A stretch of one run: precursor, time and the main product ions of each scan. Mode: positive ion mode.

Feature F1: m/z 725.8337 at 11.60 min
<mass_to_charge>117.0954 175.1365 186.1290 380.2502 389.2516 409.2676 438.2909 447.2948 467.3101 467.8156 496.3305 505.3347 525.3530 554.3757 621.4216 679.4579 706.1525 706.4871 706.8217 707.1542 707.4908 725.8345</mass_to_charge>
<rel>0.06 0.04 0.05 0.07 0.06 0.08 0.09 0.08 0.09 0.05 0.08 0.06 0.08 0.04 0.07 0.07 0.37 0.38 0.21 0.09 0.05 1.00</rel>

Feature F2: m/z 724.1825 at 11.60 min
<mass_to_charge>117.0960 175.1371 409.2693 438.2900 447.2926 467.3121 496.3322 496.8307 505.3350 525.3545 563.3760 621.4146 679.4614 706.1519 706.4877 706.8229 720.8301 721.1626 721.4974 721.8292 722.1670 722.4905</mass_to_charge>
<rel>0.13 0.12 0.15 0.15 0.20 0.18 0.18 0.11 0.15 0.11 0.13 0.14 0.17 0.53 0.49 0.26 0.66 1.00 0.68 0.32 0.13 0.12</rel>

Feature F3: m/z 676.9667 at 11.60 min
<mass_to_charge>87.0503 99.0858 117.0957 133.0903 175.1377 409.2653 438.2894 439.2820 446.2883 461.3000 467.3092 475.3038 483.3054 504.3298 505.3191 525.3472 584.3892 674.4424 674.6992 674.9453 675.4552 676.9639</mass_to_charge>
<rel>0.55 0.58 1.00 0.84 0.65 0.58 0.48 0.47 0.63 0.50 0.78 0.56 0.46 0.49 0.48 0.55 0.66 0.54 0.55 0.68 0.68 0.96</rel>

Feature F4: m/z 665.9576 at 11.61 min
<mass_to_charge>175.1367 226.9546 388.2475 409.2664 424.2745 446.2846 467.3106 467.8138 475.3091 496.3309 497.3213 504.3289 525.3494 533.3520 554.3730 555.3700 583.3929 663.4381 663.6908 663.9451 664.1920 665.9576</mass_to_charge>
<rel>0.27 0.62 0.24 0.40 0.25 0.47 0.37 0.27 0.39 0.31 0.24 0.42 0.34 0.40 0.31 0.24 0.25 0.73 0.43 0.56 0.37 1.00</rel>

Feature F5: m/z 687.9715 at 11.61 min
<mass_to_charge>117.0960 157.1261 175.1372 210.1226 226.9563 440.2680 447.2941 511.3345 518.3503 540.3704 563.3776 577.3748 607.4031 667.4498 667.7040 669.9565 670.2071 670.4606 679.4661 685.4496 686.1271 686.4571</mass_to_charge>
<rel>0.68 0.34 0.41 0.33 0.42 0.40 0.49 0.33 0.47 0.39 0.55 0.47 0.34 1.00 0.56 0.41 0.55 0.50 0.42 0.53 0.47 0.60</rel>

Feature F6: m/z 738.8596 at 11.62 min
<mass_to_charge>117.0959 175.1373 402.2624 409.2702 431.2842 438.2923 447.2974 460.3043 467.3120 489.3254 491.3228 496.3357 505.3370 518.3464 525.3546 549.3640 621.4213 679.4655 723.4858 736.4958 736.7444 736.9958</mass_to_charge>
<rel>0.88 0.76 0.67 0.72 0.76 0.75 0.72 0.79 1.00 0.85 0.60 0.61 0.65 0.75 0.63 0.59 0.72 0.70 0.62 0.62 0.73 0.63</rel>

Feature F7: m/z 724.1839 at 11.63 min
<mass_to_charge>117.0960 380.2500 389.2542 409.2714 438.2922 447.2964 467.3129 467.8141 496.3333 505.3398 525.3531 554.3752 563.3792 621.4221 679.4628 706.1526 706.4869 706.8218 720.8311 721.1644 721.5010 721.8356</mass_to_charge>
<rel>0.44 0.37 0.54 0.75 0.59 0.51 0.49 0.38 0.57 0.51 0.35 0.40 0.45 0.60 0.55 0.78 0.85 0.35 0.69 1.00 0.76 0.41</rel>

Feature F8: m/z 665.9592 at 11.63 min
<mass_to_charge>117.0957 226.9563 380.2481 389.2554 409.2694 438.2938 446.2878 447.2937 467.3127 490.3145 496.3353 497.3258 511.3375 512.3329 525.3542 526.3474 540.3560 554.3776 562.3785 663.4375 663.6953 665.9579</mass_to_charge>
<rel>0.33 0.35 0.25 0.23 0.26 0.24 0.23 0.29 0.33 0.24 0.27 0.30 0.23 0.23 0.23 0.25 0.31 0.27 0.28 0.41 0.30 1.00</rel>

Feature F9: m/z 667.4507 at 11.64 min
<mass_to_charge>117.0948 226.9537 380.2504 417.2716 424.2788 432.2750 438.2910 446.2924 447.2952 453.2913 475.3094 482.3212 496.3295 497.3298 504.3339 505.3354 511.3347 526.3415 555.3645 584.3912 635.4236 667.4506</mass_to_charge>
<rel>0.10 0.09 0.06 0.09 0.06 0.07 0.06 0.10 0.08 0.06 0.07 0.06 0.05 0.07 0.09 0.06 0.06 0.06 0.06 0.06 0.06 1.00</rel>

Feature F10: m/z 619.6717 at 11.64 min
<mass_to_charge>226.9544 351.2343 377.2159 409.2726 432.2757 438.2924 467.3135 490.3159 496.3410 518.3433 519.3387 525.3524 545.3690 547.3711 548.8589 554.3693 573.3626 577.3790 583.3942 617.4130 617.9114 619.6696</mass_to_charge>
<rel>0.05 0.03 0.04 0.06 0.03 0.03 0.05 0.04 0.06 0.04 0.05 0.07 0.04 0.04 0.06 0.05 0.04 0.03 0.04 0.11 0.07 1.00</rel>

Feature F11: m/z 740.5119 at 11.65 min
<mass_to_charge>117.0965 389.2536 402.2634 409.2707 431.2837 433.2799 438.2920 447.2955 460.3045 467.3129 489.3253 491.3208 496.3342 505.3374 518.3508 525.3563 547.3661 621.4222 679.4656 723.4910 737.5036 740.5121</mass_to_charge>
<rel>0.05 0.03 0.03 0.04 0.05 0.03 0.04 0.03 0.04 0.04 0.04 0.03 0.04 0.03 0.04 0.03 0.03 0.03 0.03 0.03 0.05 1.00</rel>

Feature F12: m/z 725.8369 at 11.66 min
<mass_to_charge>117.0963 175.1371 186.1290 380.2504 389.2547 409.2715 438.2917 438.7931 447.2959 467.3123 467.8128 496.3336 505.3366 525.3544 554.3771 563.3795 583.3964 621.4194 679.4624 706.1543 706.4923 725.8365</mass_to_charge>
<rel>0.05 0.04 0.04 0.04 0.05 0.08 0.08 0.04 0.07 0.07 0.03 0.08 0.05 0.04 0.05 0.04 0.04 0.06 0.06 0.04 0.05 1.00</rel>

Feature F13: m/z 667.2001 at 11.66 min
<mass_to_charge>117.0958 226.9544 380.2540 395.2584 409.2691 409.7757 417.2668 424.2793 446.2946 453.2964 467.3073 490.3125 496.3319 504.3315 505.3348 518.3480 525.3480 533.3528 554.3746 555.3695 583.3940 667.1998</mass_to_charge>
<rel>0.04 0.06 0.03 0.04 0.05 0.03 0.04 0.04 0.04 0.03 0.04 0.03 0.05 0.04 0.04 0.04 0.04 0.05 0.04 0.03 0.05 1.00</rel>

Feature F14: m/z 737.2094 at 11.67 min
<mass_to_charge>117.0961 380.2502 389.2539 402.2631 409.2699 431.2844 433.2798 438.2917 447.2955 460.3050 467.3127 489.3253 489.8272 491.3218 496.3373 505.3381 518.3494 525.3542 547.3686 607.4024 665.4479 679.4646</mass_to_charge>
<rel>0.61 0.59 0.56 0.79 0.73 1.00 0.57 0.84 0.69 0.80 0.93 0.88 0.54 0.54 0.77 0.60 0.57 0.59 0.57 0.50 0.50 0.75</rel>

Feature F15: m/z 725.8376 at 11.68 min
<mass_to_charge>117.0967 175.1382 186.1293 380.2507 389.2562 409.2715 409.7739 438.2930 438.7953 447.2978 467.3132 467.8163 496.3354 496.8373 505.3388 525.3574 525.8592 554.3761 563.3801 621.4232 679.4652 725.8388</mass_to_charge>
<rel>0.04 0.03 0.03 0.05 0.05 0.07 0.03 0.08 0.04 0.06 0.09 0.04 0.07 0.03 0.05 0.05 0.03 0.04 0.05 0.05 0.06 1.00</rel>

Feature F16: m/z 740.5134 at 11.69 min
<mass_to_charge>117.0964 175.1389 375.2415 380.2510 389.2569 402.2649 409.2724 431.2831 433.2829 438.2957 447.2987 460.3065 467.3131 489.3251 496.3338 518.3474 525.3550 563.3811 679.4667 723.4911 737.5049 740.5145</mass_to_charge>
<rel>0.03 0.03 0.03 0.03 0.03 0.04 0.04 0.04 0.03 0.03 0.03 0.04 0.04 0.04 0.03 0.03 0.03 0.03 0.03 0.03 0.04 1.00</rel>

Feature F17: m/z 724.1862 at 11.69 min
<mass_to_charge>117.0967 175.1381 186.1287 313.2028 380.2496 389.2551 409.2713 438.2933 438.7958 447.2974 467.3134 467.8168 496.3340 496.8378 505.3395 525.3557 525.8607 554.3746 563.3813 583.3990 621.4216 679.4637</mass_to_charge>
<rel>0.51 0.52 0.38 0.35 0.55 0.68 0.85 1.00 0.41 0.87 0.97 0.49 0.80 0.35 0.92 0.73 0.38 0.55 0.69 0.37 0.62 0.78</rel>

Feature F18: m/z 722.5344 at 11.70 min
<mass_to_charge>117.0968 175.1389 233.1800 380.2494 389.2558 409.2715 409.7758 438.2922 438.7943 447.2979 467.3142 467.8164 496.3349 496.8373 505.3397 525.3563 525.8578 554.3784 563.3790 583.4005 621.4224 679.4655</mass_to_charge>
<rel>0.59 0.43 0.31 0.65 0.58 0.95 0.36 1.00 0.51 0.88 0.91 0.40 0.86 0.45 0.71 0.58 0.37 0.54 0.61 0.32 0.67 0.81</rel>

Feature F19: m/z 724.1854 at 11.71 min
<mass_to_charge>117.0964 175.1380 186.1290 380.2509 389.2541 409.2710 409.7746 438.2929 438.7947 447.2956 467.3142 467.8154 496.3351 496.8369 505.3381 525.3555 525.8568 554.3762 563.3806 583.3969 621.4220 679.4634</mass_to_charge>
<rel>0.60 0.50 0.38 0.50 0.57 0.71 0.35 1.00 0.44 0.77 0.95 0.45 0.86 0.46 0.87 0.64 0.40 0.51 0.63 0.44 0.77 0.87</rel>

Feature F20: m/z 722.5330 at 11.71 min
<mass_to_charge>117.0963 175.1380 186.1299 351.2295 380.2511 389.2550 409.2724 409.7727 438.2927 438.7929 447.2967 467.3131 467.8145 496.3331 496.8363 505.3380 525.3546 525.8555 554.3774 563.3799 621.4219 679.4625</mass_to_charge>
<rel>0.56 0.46 0.39 0.35 0.62 0.64 0.90 0.34 0.98 0.53 0.84 1.00 0.48 0.84 0.41 0.72 0.71 0.35 0.57 0.62 0.69 0.79</rel>

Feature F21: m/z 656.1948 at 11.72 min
<mass_to_charge>117.0953 133.0933 175.1389 226.9550 380.2508 381.2412 388.2488 395.2548 417.2705 424.2753 447.2927 482.3225 482.8183 483.3120 496.3223 511.3408 518.3489 554.3781 555.3638 563.3681 653.4330 656.1934</mass_to_charge>
<rel>0.03 0.03 0.03 0.03 0.03 0.03 0.03 0.04 0.05 0.04 0.03 0.03 0.03 0.03 0.03 0.04 0.03 0.03 0.04 0.03 0.03 1.00</rel>

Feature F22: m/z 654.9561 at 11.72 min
<mass_to_charge>133.0922 177.1152 417.2721 438.2903 446.2867 447.2944 453.2981 482.3172 496.3365 497.3305 511.3442 540.3571 554.3770 555.8743 569.3817 598.4022 621.4172 651.4306 652.4362 652.6932 652.9409 653.4404</mass_to_charge>
<rel>0.69 0.63 0.69 0.70 0.69 0.67 0.62 0.80 0.69 0.89 1.00 0.66 0.65 0.65 0.71 0.77 0.86 0.63 0.92 0.67 0.81 0.70</rel>

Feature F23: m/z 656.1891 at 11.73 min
<mass_to_charge>89.0656 117.0959 395.2506 409.2688 424.2742 438.2875 446.2902 447.2903 453.2935 461.2959 467.3045 468.2992 475.3084 482.3230 489.3225 496.3255 511.3370 525.3485 540.3554 554.3709 562.3718 656.1909</mass_to_charge>
<rel>0.03 0.04 0.03 0.03 0.03 0.03 0.05 0.03 0.04 0.04 0.03 0.05 0.03 0.04 0.04 0.04 0.04 0.05 0.03 0.04 0.03 1.00</rel>

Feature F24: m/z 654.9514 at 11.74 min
<mass_to_charge>99.0860 175.1374 361.2221 377.2188 424.2703 438.2867 447.2875 467.3049 489.3196 490.3240 496.3246 504.3236 511.3351 533.3333 554.3727 563.3616 569.3820 591.3929 606.4003 651.4293 652.4410 652.6841</mass_to_charge>
<rel>0.49 0.60 0.51 0.63 0.53 0.89 0.51 0.64 0.52 0.54 0.50 0.73 0.73 0.62 0.50 0.49 0.62 0.56 0.69 0.61 1.00 0.53</rel>

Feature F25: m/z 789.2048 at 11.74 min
<mass_to_charge>117.0955 175.1365 380.2481 389.2519 417.2677 438.2893 446.2897 447.2943 467.3075 475.3060 504.3262 533.3542 533.8550 562.3718 563.3755 591.3874 725.8378 740.1744 740.5095 740.8414 753.4971 789.2059</mass_to_charge>
<rel>0.06 0.03 0.03 0.03 0.03 0.04 0.03 0.03 0.05 0.03 0.04 0.03 0.03 0.04 0.03 0.03 0.03 0.05 0.05 0.03 0.03 1.00</rel>

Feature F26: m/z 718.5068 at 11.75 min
<mass_to_charge>117.0957 175.1373 186.1279 233.1777 313.2018 380.2468 389.2530 409.2702 438.2898 438.7928 447.2938 467.3107 496.3313 505.3347 525.3535 525.8568 554.3748 563.3757 621.4189 679.4605 714.9802 715.2303</mass_to_charge>
<rel>0.96 0.56 0.36 0.42 0.35 0.55 0.72 0.73 0.93 0.36 1.00 0.87 0.72 0.93 0.71 0.36 0.47 0.67 0.74 0.73 0.50 0.40</rel>

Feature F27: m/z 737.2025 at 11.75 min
<mass_to_charge>117.0962 175.1362 373.2403 380.2496 389.2542 402.2606 409.2701 431.2801 433.2775 438.2912 447.2925 460.3026 460.8040 467.3102 489.3233 496.3311 505.3352 518.3455 607.4054 621.4163 679.4625 723.4850</mass_to_charge>
<rel>0.90 0.54 0.57 0.53 0.67 0.76 0.99 0.86 0.85 0.96 0.74 0.91 0.53 0.98 1.00 0.90 0.57 0.63 0.61 0.67 0.69 0.55</rel>

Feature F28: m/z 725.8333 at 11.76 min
<mass_to_charge>117.0958 175.1370 380.2487 389.2520 409.2698 409.7713 438.2895 438.7921 447.2935 467.3110 467.8121 496.3318 496.8346 505.3351 525.3509 525.8539 554.3722 563.3771 583.3943 621.4185 679.4597 725.8331</mass_to_charge>
<rel>0.04 0.03 0.04 0.04 0.06 0.03 0.07 0.03 0.06 0.06 0.04 0.06 0.03 0.05 0.05 0.03 0.04 0.04 0.03 0.05 0.05 1.00</rel>

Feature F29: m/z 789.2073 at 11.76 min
<mass_to_charge>117.0947 405.2432 409.2698 417.2667 438.2887 446.2888 447.2906 467.3088 475.3081 496.3355 504.3270 505.3351 533.3469 563.3774 591.3932 679.4564 725.5024 725.8358 737.5014 740.5091 740.8376 789.2064</mass_to_charge>
<rel>0.04 0.03 0.03 0.04 0.04 0.04 0.03 0.04 0.03 0.03 0.03 0.03 0.03 0.02 0.03 0.03 0.04 0.03 0.03 0.03 0.02 1.00</rel>

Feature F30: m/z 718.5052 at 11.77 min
<mass_to_charge>117.0954 175.1366 186.1278 233.1777 380.2483 389.2528 409.2695 409.7694 438.2911 438.7925 447.2941 467.3107 496.3324 496.8326 505.3369 525.3521 554.3722 563.3768 621.4181 679.4603 714.9789 715.2294</mass_to_charge>
<rel>0.78 0.72 0.40 0.43 0.52 0.56 0.78 0.31 0.92 0.32 1.00 0.81 0.75 0.32 0.86 0.63 0.52 0.73 0.63 0.73 0.75 0.42</rel>

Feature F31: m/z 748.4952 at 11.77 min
<mass_to_charge>725.4978 725.8346 726.1661 726.5035 726.8374 727.1702 744.8388 745.1776 745.5087</mass_to_charge>
<rel>0.91 1.00 0.64 0.34 0.14 0.05 0.10 0.10 0.08</rel>

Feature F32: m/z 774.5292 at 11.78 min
<mass_to_charge>117.0964 175.1374 380.2468 395.2529 409.2676 424.2732 447.2917 453.2912 467.3080 482.3146 496.3343 511.3362 525.3549 563.3792 569.3796 679.4584 725.4968 725.8320 726.1696 726.4995 737.4935 774.5321</mass_to_charge>
<rel>0.03 0.04 0.04 0.03 0.05 0.04 0.03 0.05 0.05 0.04 0.03 0.05 0.03 0.03 0.03 0.03 0.13 0.17 0.08 0.05 0.04 1.00</rel>

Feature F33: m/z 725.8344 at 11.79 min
<mass_to_charge>117.0958 380.2494 389.2525 409.2697 409.7715 438.2908 438.7917 447.2940 467.3107 467.8125 496.3319 496.8337 505.3351 525.3528 525.8544 554.3729 554.8754 563.3774 583.3964 621.4193 679.4598 725.8340</mass_to_charge>
<rel>0.03 0.04 0.04 0.06 0.03 0.06 0.03 0.05 0.07 0.04 0.05 0.03 0.04 0.05 0.03 0.03 0.02 0.04 0.02 0.04 0.05 1.00</rel>

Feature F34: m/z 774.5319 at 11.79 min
<mass_to_charge>117.0957 157.1271 389.2539 395.2519 409.2686 424.2729 438.2909 447.2952 453.2959 467.3109 482.3155 496.3332 511.3357 525.3506 540.3561 621.4152 679.4575 725.5015 725.8347 726.1690 726.5009 774.5330</mass_to_charge>
<rel>0.05 0.03 0.04 0.04 0.03 0.04 0.04 0.03 0.05 0.04 0.05 0.04 0.04 0.03 0.03 0.03 0.04 0.11 0.16 0.08 0.04 1.00</rel>

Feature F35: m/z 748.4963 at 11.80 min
<mass_to_charge>725.4999 725.8335 726.1672 726.5016 726.8371 727.1722 744.8370 745.1746 745.5132 745.8425</mass_to_charge>
<rel>0.93 1.00 0.65 0.30 0.15 0.05 0.11 0.14 0.08 0.05</rel>

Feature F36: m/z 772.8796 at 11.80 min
<mass_to_charge>99.0865 117.0964 175.1367 226.9557 395.2513 409.2717 424.2770 438.2899 447.2941 453.2955 467.3129 482.3162 505.3361 511.3342 511.8357 540.3588 679.4600 725.4998 725.8355 726.1682 726.5054 767.5110</mass_to_charge>
<rel>0.21 0.32 0.28 0.34 0.28 0.29 0.30 0.30 0.32 0.32 0.25 0.32 0.23 0.27 0.21 0.22 0.21 0.82 1.00 0.77 0.34 0.22</rel>

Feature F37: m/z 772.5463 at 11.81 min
<mass_to_charge>99.0862 117.0957 175.1372 226.9544 395.2492 409.2675 424.2756 438.2894 447.2943 453.2952 467.3127 482.3158 505.3341 511.3385 554.3739 621.4178 709.4688 725.4982 725.8343 726.1684 726.5024 737.5034</mass_to_charge>
<rel>0.37 0.50 0.39 0.45 0.30 0.29 0.32 0.41 0.34 0.29 0.29 0.36 0.31 0.45 0.32 0.38 0.30 1.00 0.96 0.83 0.30 0.32</rel>

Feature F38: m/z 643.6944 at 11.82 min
<mass_to_charge>117.0962 151.0894 375.2378 396.2428 402.2643 409.2687 417.2663 424.2793 431.2762 438.2925 438.7923 446.2881 447.2942 467.3097 483.3076 496.3317 504.3290 525.3499 640.4110 640.9135 641.4227 641.9278</mass_to_charge>
<rel>0.29 0.29 0.24 0.24 0.22 0.22 0.27 0.24 0.29 0.27 0.24 0.25 0.22 0.28 0.33 0.31 0.24 0.38 0.67 1.00 0.51 0.25</rel>

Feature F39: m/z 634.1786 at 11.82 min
<mass_to_charge>90.9823 158.9693 226.9551 347.2097 395.2596 417.2720 453.2957 467.3130 467.8066 482.3145 504.3274 518.8422 540.3503 548.3602 570.3835 576.4058 583.3929 591.3995 630.6818 631.4124 632.4083 634.1771</mass_to_charge>
<rel>0.06 0.18 0.22 0.03 0.04 0.04 0.05 0.03 0.02 0.04 0.03 0.03 0.04 0.03 0.03 0.03 0.03 0.03 0.05 0.08 0.06 1.00</rel>

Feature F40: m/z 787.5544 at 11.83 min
<mass_to_charge>99.0852 117.0955 175.1369 388.2471 389.2508 424.2738 438.2921 467.3131 475.3115 475.8079 496.3305 496.8335 504.3307 505.3390 525.8482 533.3457 563.3760 591.3910 679.4591 725.4977 737.5018 785.5113</mass_to_charge>
<rel>0.64 0.77 0.61 0.66 0.61 0.55 0.81 1.00 0.71 0.61 0.63 0.56 0.96 0.63 0.57 0.72 0.70 0.58 0.56 0.60 0.56 0.60</rel>

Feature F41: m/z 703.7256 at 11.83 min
<mass_to_charge>89.0671 117.0940 226.9549 409.2688 424.2761 446.2826 461.2877 467.3099 475.3124 496.3321 505.3349 519.3429 525.3478 533.3503 563.3699 591.8992 599.3925 679.4559 700.2172 700.4646 701.4705 703.7205</mass_to_charge>
<rel>0.05 0.06 0.21 0.06 0.05 0.05 0.05 0.05 0.06 0.08 0.06 0.05 0.08 0.05 0.07 0.05 0.05 0.05 0.08 0.08 0.06 1.00</rel>

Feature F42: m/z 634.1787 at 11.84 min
<mass_to_charge>90.9817 115.0807 158.9693 205.1469 226.9557 387.2422 431.2809 438.2932 446.2917 460.3018 489.3234 496.3348 496.8425 504.3296 525.3481 548.3622 554.3772 577.3788 627.4200 631.3981 632.4091 634.1772</mass_to_charge>
<rel>0.06 0.02 0.12 0.03 0.21 0.03 0.03 0.03 0.03 0.04 0.04 0.03 0.03 0.03 0.04 0.03 0.04 0.02 0.03 0.09 0.04 1.00</rel>

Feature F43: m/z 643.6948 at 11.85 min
<mass_to_charge>117.0967 133.0912 226.9545 409.2640 438.2896 454.2901 460.3079 467.3115 489.3266 490.3203 496.3313 496.8313 518.3425 525.3449 554.3683 555.3815 570.3708 583.3983 595.3730 640.4099 640.9124 641.4137</mass_to_charge>
<rel>0.37 0.44 0.33 0.37 0.73 0.32 0.30 0.54 0.45 0.32 0.53 0.34 0.37 0.30 0.34 0.34 0.42 0.54 0.36 1.00 0.91 0.72</rel>

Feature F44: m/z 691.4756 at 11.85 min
<mass_to_charge>89.0660 117.0963 158.9682 226.9563 389.2531 424.2775 431.2780 435.2961 438.2917 475.3047 525.3508 562.3705 584.3868 635.4213 649.4260 679.4589 688.7078 688.9588 689.2110 689.4593 689.7124 691.4668</mass_to_charge>
<rel>0.30 0.40 0.27 0.45 0.37 0.29 0.32 0.31 0.31 0.33 0.33 0.27 0.32 0.27 0.32 0.28 0.31 0.98 0.57 1.00 0.42 0.37</rel>

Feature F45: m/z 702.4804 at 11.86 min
<mass_to_charge>117.0954 158.9690 175.1347 226.9557 233.1778 395.2605 409.2757 438.2888 496.3347 511.3356 511.8363 533.3511 563.3633 570.3723 650.4233 681.9517 698.9510 699.4570 699.9750 700.2241 700.4664 702.4781</mass_to_charge>
<rel>0.55 0.32 0.27 1.00 0.28 0.26 0.25 0.27 0.28 0.23 0.26 0.27 0.27 0.25 0.22 0.26 0.33 0.36 0.21 0.25 0.40 0.36</rel>

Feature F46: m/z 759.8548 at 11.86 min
<mass_to_charge>117.0962 157.1266 373.2411 389.2541 409.2682 431.2776 438.2904 447.2943 460.3036 467.3104 489.3250 496.3352 518.3401 525.3527 563.3756 665.4424 679.4585 737.5018 740.1727 740.5094 740.8462 759.8560</mass_to_charge>
<rel>0.04 0.04 0.03 0.04 0.04 0.05 0.05 0.04 0.07 0.04 0.05 0.04 0.04 0.04 0.04 0.04 0.04 0.03 0.10 0.08 0.05 1.00</rel>

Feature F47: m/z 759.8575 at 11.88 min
<mass_to_charge>117.0972 380.2470 389.2529 409.2691 431.2869 438.2877 447.2943 460.3051 467.3142 467.8134 489.3271 496.3329 505.3384 518.3506 547.3670 665.4510 679.4631 723.4891 737.5010 740.5114 740.8448 759.8580</mass_to_charge>
<rel>0.05 0.04 0.03 0.05 0.03 0.04 0.04 0.03 0.04 0.03 0.04 0.03 0.04 0.05 0.03 0.03 0.06 0.03 0.05 0.06 0.03 1.00</rel>

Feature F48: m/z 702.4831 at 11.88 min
<mass_to_charge>117.0938 133.0917 158.9663 166.0957 175.1375 177.1178 226.9562 233.1793 438.2909 447.2944 490.3266 504.3301 511.3409 540.3615 635.4276 681.9546 682.2068 682.4586 698.9561 699.4620 700.2278 702.4826</mass_to_charge>
<rel>0.71 0.31 0.32 0.32 0.35 0.33 1.00 0.35 0.37 0.34 0.40 0.31 0.35 0.33 0.34 0.36 0.63 0.38 0.56 0.65 0.44 0.85</rel>

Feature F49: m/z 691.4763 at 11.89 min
<mass_to_charge>115.0797 175.1365 226.9554 388.2434 453.2961 482.3127 496.3298 504.3307 512.3365 554.3761 555.3638 563.3676 576.3900 599.4031 639.3974 642.4291 688.4676 688.9542 689.2135 689.4537 689.7081 691.4680</mass_to_charge>
<rel>0.35 0.48 0.43 0.43 0.50 0.34 0.39 0.46 0.47 0.35 0.45 0.44 0.34 0.32 0.32 0.35 0.37 0.56 0.70 1.00 0.32 0.42</rel>

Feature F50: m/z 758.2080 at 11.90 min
<mass_to_charge>99.0865 117.0960 186.1291 380.2505 402.2589 431.2812 438.2911 447.2958 460.3061 467.3130 489.3298 496.3300 505.3363 518.3455 525.3529 547.3690 563.3813 576.3898 679.4647 723.4949 737.5046 755.1895</mass_to_charge>
<rel>0.60 1.00 0.52 0.61 0.61 0.93 0.98 0.83 0.89 0.95 0.66 0.83 0.64 0.54 0.57 0.56 0.52 0.50 0.69 0.51 0.76 0.55</rel>

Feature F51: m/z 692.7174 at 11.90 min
<mass_to_charge>117.0953 157.1279 175.1364 216.9285 226.9559 381.2424 417.2694 431.2829 432.2780 446.2840 467.3140 504.3267 505.3263 540.3589 547.3658 555.3672 563.3750 678.9521 679.4562 681.4429 689.4534 692.7153</mass_to_charge>
<rel>0.07 0.05 0.05 0.04 0.07 0.04 0.04 0.04 0.04 0.07 0.07 0.04 0.04 0.04 0.04 0.04 0.04 0.04 0.04 0.07 0.05 1.00</rel>

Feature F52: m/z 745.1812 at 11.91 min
<mass_to_charge>117.0959 175.1375 186.1299 389.2526 409.2743 438.2896 447.2933 467.3128 496.3352 496.8347 505.3379 525.3554 554.3738 621.4246 679.4640 725.5009 725.8363 726.1714 726.5040 737.5057 741.5117 745.1836</mass_to_charge>
<rel>0.06 0.07 0.06 0.05 0.08 0.10 0.06 0.12 0.09 0.05 0.06 0.06 0.05 0.07 0.07 0.43 0.60 0.30 0.10 0.07 0.06 1.00</rel>

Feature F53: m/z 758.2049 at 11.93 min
<mass_to_charge>117.0959 175.1372 380.2493 402.2629 409.2694 431.2807 433.2778 438.2895 447.2944 460.3029 467.3112 489.3273 491.3175 496.3333 505.3347 518.3456 525.3531 547.3643 563.3777 665.4434 679.4592 737.4996</mass_to_charge>
<rel>0.81 0.54 0.56 0.84 0.58 1.00 0.59 0.63 0.64 0.69 0.75 0.68 0.55 0.65 0.62 0.58 0.57 0.72 0.70 0.55 0.57 0.57</rel>

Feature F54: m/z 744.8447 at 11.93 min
<mass_to_charge>117.0953 380.2482 409.2688 438.2888 438.7926 447.2932 467.3091 467.8107 496.3349 496.8311 505.3372 525.3519 554.3725 563.3768 621.4197 679.4630 725.4976 725.8347 726.1688 737.5032 741.1746 744.8450</mass_to_charge>
<rel>0.06 0.07 0.06 0.11 0.06 0.08 0.09 0.05 0.10 0.06 0.08 0.09 0.05 0.06 0.06 0.08 0.20 0.22 0.15 0.09 0.06 1.00</rel>

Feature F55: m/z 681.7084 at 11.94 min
<mass_to_charge>175.1380 233.1769 410.2627 446.2898 453.2930 475.3107 489.3246 497.3223 511.3342 512.3347 525.3529 526.3460 562.3741 570.3716 577.3751 642.4252 667.4390 678.2064 678.4113 678.4503 679.4464 681.7068</mass_to_charge>
<rel>0.03 0.03 0.03 0.03 0.03 0.04 0.03 0.04 0.03 0.03 0.03 0.03 0.04 0.03 0.03 0.03 0.03 0.03 0.05 0.04 0.05 1.00</rel>

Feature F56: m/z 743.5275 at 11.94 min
<mass_to_charge>117.0956 380.2492 389.2541 409.2692 438.2888 447.2979 467.3094 496.3304 505.3344 525.3555 563.3745 621.4175 679.4594 725.5015 725.8353 726.1672 737.5046 740.1758 740.2366 740.5079 740.8435 741.1747</mass_to_charge>
<rel>0.29 0.26 0.31 0.36 0.49 0.34 0.41 0.37 0.31 0.30 0.23 0.26 0.35 0.84 0.77 0.34 0.34 0.63 0.24 1.00 0.52 0.28</rel>

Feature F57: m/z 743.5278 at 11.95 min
<mass_to_charge>117.0965 175.1377 380.2488 389.2534 409.2686 438.2914 447.2925 467.3083 467.8128 496.3335 505.3330 525.3534 563.3765 679.4614 725.4992 725.8347 726.1631 737.5018 740.1749 740.2440 740.5062 740.8445</mass_to_charge>
<rel>0.42 0.37 0.27 0.32 0.43 0.53 0.42 0.63 0.30 0.56 0.42 0.45 0.43 0.45 0.51 0.53 0.32 0.50 0.46 0.28 1.00 0.47</rel>

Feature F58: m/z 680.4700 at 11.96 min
<mass_to_charge>117.0976 175.1353 388.2478 410.2586 447.2899 461.2932 475.8158 496.3267 504.3298 505.3275 526.3478 548.3546 555.3616 570.3713 583.3926 621.4105 667.4326 677.4089 677.9525 678.2059 678.4546 680.4691</mass_to_charge>
<rel>0.27 0.21 0.21 0.22 0.20 0.24 0.23 0.34 0.28 0.23 0.27 0.34 0.21 0.21 0.21 0.23 0.22 1.00 0.22 0.31 0.55 0.47</rel>

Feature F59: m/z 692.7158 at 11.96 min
<mass_to_charge>117.0964 157.1241 175.1374 226.9521 389.2498 417.2671 424.2707 431.2802 438.2851 453.2953 460.3031 467.3114 496.3312 540.3587 547.3713 549.3513 554.3656 563.3668 584.3851 621.4069 690.4565 692.7151</mass_to_charge>
<rel>0.06 0.04 0.04 0.04 0.04 0.04 0.04 0.05 0.07 0.06 0.05 0.05 0.06 0.04 0.04 0.04 0.05 0.05 0.04 0.06 0.06 1.00</rel>

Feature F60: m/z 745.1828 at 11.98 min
<mass_to_charge>117.0961 175.1369 380.2489 389.2539 409.2696 438.2892 438.7927 447.2953 467.3111 467.8132 496.3333 496.8317 505.3381 525.3541 554.3739 563.3768 621.4179 679.4591 725.5024 725.8342 737.5048 745.1823</mass_to_charge>
<rel>0.04 0.04 0.06 0.05 0.07 0.09 0.05 0.07 0.08 0.04 0.07 0.04 0.05 0.06 0.04 0.04 0.04 0.04 0.05 0.05 0.05 1.00</rel>

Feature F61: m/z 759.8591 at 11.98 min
<mass_to_charge>117.0958 175.1370 380.2519 402.2611 409.2702 431.2842 431.7867 433.2798 438.2932 460.3049 467.3125 467.8113 489.3245 489.8269 496.3304 518.3450 525.3515 547.3651 679.4650 723.4849 737.5026 759.8576</mass_to_charge>
<rel>0.04 0.03 0.04 0.03 0.04 0.05 0.03 0.03 0.04 0.04 0.05 0.03 0.04 0.03 0.04 0.03 0.03 0.03 0.03 0.03 0.03 1.00</rel>

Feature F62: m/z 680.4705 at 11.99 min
<mass_to_charge>99.0881 117.0971 157.1280 186.1300 388.2444 396.2479 417.2724 438.2909 467.3094 489.3226 511.3399 525.3481 533.3547 562.3712 614.4065 659.9512 677.4111 677.4594 677.9550 678.4131 678.4677 680.4650</mass_to_charge>
<rel>0.27 0.45 0.24 0.23 0.29 0.22 0.24 0.39 0.25 0.26 0.27 0.23 0.27 0.27 0.23 0.26 1.00 0.46 0.47 0.52 0.28 0.39</rel>

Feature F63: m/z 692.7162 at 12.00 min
<mass_to_charge>99.0851 115.0786 117.0965 175.1365 226.9559 233.1791 409.2672 438.2926 460.3021 467.3122 496.3312 525.3511 547.8730 554.3724 583.3936 583.8992 621.4172 641.4409 679.4601 689.4407 690.4555 692.7150</mass_to_charge>
<rel>0.05 0.04 0.05 0.06 0.05 0.04 0.06 0.09 0.07 0.06 0.10 0.05 0.04 0.04 0.05 0.04 0.05 0.04 0.04 0.04 0.05 1.00</rel>

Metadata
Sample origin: Mus musculus
Instrument: impact
Preparation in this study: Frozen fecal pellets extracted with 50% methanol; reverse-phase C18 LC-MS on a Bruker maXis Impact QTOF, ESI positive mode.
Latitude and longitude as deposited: 32.84 N, 117.26 W
Method: LC-MS C18 positive ESI, maXis Impact
Infection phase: post
Treatment: uninfected control
Material: feces
Health: healthy
Time: day 49 post-infection
Extract: 50% methanol
Keywords: Chagas, fecal, Trypanosoma cruzi
